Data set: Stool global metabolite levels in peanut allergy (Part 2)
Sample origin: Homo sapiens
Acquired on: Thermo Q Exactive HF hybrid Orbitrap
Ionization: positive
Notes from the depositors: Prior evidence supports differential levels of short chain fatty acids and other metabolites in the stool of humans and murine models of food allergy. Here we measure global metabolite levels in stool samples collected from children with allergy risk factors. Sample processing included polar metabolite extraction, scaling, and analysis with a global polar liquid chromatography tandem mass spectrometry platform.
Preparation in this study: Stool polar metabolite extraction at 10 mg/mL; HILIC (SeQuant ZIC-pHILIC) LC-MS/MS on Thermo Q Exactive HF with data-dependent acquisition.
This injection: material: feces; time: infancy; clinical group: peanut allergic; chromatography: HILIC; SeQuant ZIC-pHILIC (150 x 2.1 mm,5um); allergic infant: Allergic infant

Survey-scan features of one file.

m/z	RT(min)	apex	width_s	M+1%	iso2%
244.1301	9.28	1.2e5	6	-	-
236.1116	9.30	4.7e5	17	-	-
215.1389	9.30	2.1e5	14	-	-
247.1275	9.30	2.0e5	12	-	-
478.2020	9.30	1.6e5	13	-	-
100.1126	9.30	1.2e5	11	-	-
160.0972	9.33	4.3e5	7	-	-
279.1022	9.33	3.0e5	14	-	-
289.0877	9.33	1.9e5	23	-	-
231.0871	9.33	1.5e5	10	-	-
519.1794	9.33	1.4e5	13	-	-
77.9406	9.33	1.3e5	8	-	-
116.0257	9.35	5.6e5	19	-	-
218.1125	9.35	3.2e5	14	-	-
122.0602	9.35	2.8e5	20	-	-
115.6819	9.35	1.7e5	17	-	-
198.0892	9.35	1.5e5	5	-	-
210.0966	9.35	1.5e5	7	-	-
171.1494	9.35	1.4e5	20	-	-
300.3444	9.35	1.3e5	21	-	-
112.0872	9.35	1.2e5	20	-	-
116.3679	9.37	3.9e5	23	-	-
121.0877	9.37	3.2e5	15	-	-
232.1383	9.37	2.8e5	12	-	-
232.1189	9.37	2.7e5	17	-	-
176.1282	9.37	2.7e5	8	-	-
116.4617	9.37	1.6e5	8	-	-
135.1018	9.39	4.1e5	14	-	-
204.1418	9.39	3.8e5	12	-	-
115.7974	9.39	3.5e5	17	-	-
232.1361	9.39	3.2e5	12	-	-
157.0977	9.39	3.2e5	19	-	-
218.1143	9.39	3.1e5	23	-	-
190.1258	9.39	3.0e5	6	-	-
298.1128	9.39	1.5e5	33	-	-
175.1081	9.39	1.2e5	10	-	-
107.8749	9.39	1.0e5	12	-	-
284.1319	9.39	8.8e4	12	-	-
116.3454	9.42	3.2e5	17	-	-
237.1463	9.42	2.0e5	14	-	-
86.3587	9.42	1.3e5	7	-	-
116.4620	9.42	1.3e5	10	-	-
116.3688	9.44	6.2e5	12	-	-
337.1588	9.44	4.7e5	26	-	-
237.1484	9.44	2.8e5	12	-	-
173.0561	9.44	2.6e5	10	-	-
198.0880	9.44	1.8e5	10	-	-
240.0949	9.44	1.4e5	14	-	-
115.8651	9.44	1.2e5	17	-	-
116.1161	9.46	5.6e5	10	-	-
158.0927	9.46	4.0e5	17	-	-
75.0763	9.46	3.4e5	19	-	-
232.1167	9.46	2.7e5	23	-	-
288.1179	9.46	9.4e4	46	-	-
192.0860	9.48	4.2e5	16	-	-
242.1569	9.48	2.8e5	16	-	-
300.3378	9.48	1.4e5	19	-	-
192.0872	9.51	4.4e5	16	-	-
126.0915	9.51	1.8e5	16	-	-
402.2457	9.51	9.4e4	22	-	-
327.1567	9.53	2.5e5	26	-	-
327.1599	9.53	2.2e5	26	-	-
270.0959	9.53	2.0e5	11	-	-
234.1346	9.53	1.5e5	22	-	-
100.1127	9.53	1.3e5	5	-	-
178.1073	9.53	1.2e5	16	-	-
105.0427	9.53	1.1e5	11	-	-
226.0922	9.53	9.6e4	16	-	-
119.0495	9.56	2.7e5	17	-	-
182.1250	9.56	1.9e5	16	-	-
218.1377	9.56	1.8e5	11	-	-
90.0920	9.56	1.2e5	7	-	-
147.0442	9.56	1.0e5	7	-	-
189.0761	9.56	9.5e4	13	-	-
319.1012	9.59	4.4e5	15	-	-
147.0767	9.59	2.4e5	6	-	-
144.0658	9.59	2.1e5	10	-	-
123.0406	9.59	1.5e5	11	-	-
191.1053	9.59	1.5e5	9	-	-
153.0761	9.59	1.3e5	8	-	-
289.0907	9.59	1.2e5	16	-	-
407.1646	9.59	1.2e5	13	-	-
448.1931	9.59	1.1e5	14	-	-
163.1332	9.59	1.1e5	12	-	-
383.1651	9.59	1.0e5	22	-	-
177.0957	9.59	9.8e4	11	-	-
289.1930	9.59	9.0e4	9	-	-
123.0444	9.61	6.6e5	11	-	-
175.0579	9.61	5.6e5	11	-	-
218.1395	9.61	2.0e5	9	-	-
234.1327	9.61	1.8e5	12	-	-
298.1157	9.61	1.7e5	19	-	-
157.0613	9.61	1.2e5	11	-	-
275.0751	9.61	1.1e5	14	-	-
374.2379	9.61	9.6e4	27	-	-
287.0742	9.61	8.9e4	18	-	-
288.1904	9.64	5.9e5	16	19	-
319.0984	9.64	5.6e5	18	-	-
144.9826	9.64	4.2e5	28	-	-
217.1537	9.64	3.8e5	8	-	-
